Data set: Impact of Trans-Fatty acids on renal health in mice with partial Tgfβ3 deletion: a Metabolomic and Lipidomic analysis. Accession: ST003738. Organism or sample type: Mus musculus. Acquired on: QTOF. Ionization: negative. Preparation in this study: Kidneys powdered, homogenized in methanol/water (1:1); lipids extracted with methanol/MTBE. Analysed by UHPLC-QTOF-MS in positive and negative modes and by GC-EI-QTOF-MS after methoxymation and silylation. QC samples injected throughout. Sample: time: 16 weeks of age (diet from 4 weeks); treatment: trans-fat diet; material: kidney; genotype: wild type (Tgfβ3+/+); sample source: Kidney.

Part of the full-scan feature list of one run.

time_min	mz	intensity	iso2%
27.39	219.872	1.1e3	-
27.39	604.798	9.8e2	-
27.41	620.776	1.8e3	-
27.41	404.852	1.5e3	-
27.41	276.901	1.1e3	-
27.41	407.862	1.0e3	-
27.42	365.889	1.3e3	-
27.44	674.956	1.0e3	-
27.44	670.029	1.0e3	-
27.44	762.954	1.0e3	-
27.44	234.912	1.0e3	-
27.46	321.892	1.4e3	-
27.46	216.873	1.2e3	-
27.47	172.866	3.1e3	-
27.47	319.889	1.1e3	-
27.47	439.821	1.0e3	-
27.49	372.899	1.1e3	-
27.49	225.897	1.1e3	-
27.51	386.983	1.1e3	-
27.51	121.029	1.0e3	-
27.52	138.907	2.6e3	-
27.52	116.986	1.5e3	-
27.52	448.975	1.1e3	-
27.52	670.778	1.1e3	-
27.52	229.917	1.0e3	-
27.52	724.953	1.0e3	-
27.52	308.905	9.7e2	-
27.54	236.948	1.2e3	-
27.54	378.980	1.2e3	-
27.54	303.862	1.1e3	-
27.54	312.172	9.9e2	-
27.54	938.934	9.8e2	-
27.56	151.893	1.2e3	-
27.57	148.916	1.8e3	-
27.57	56.964	1.3e3	-
27.57	376.947	1.2e3	-
27.57	451.970	1.1e3	-
27.59	326.876	1.3e3	-
27.59	148.944	1.1e3	-
27.59	84.939	1.0e3	-
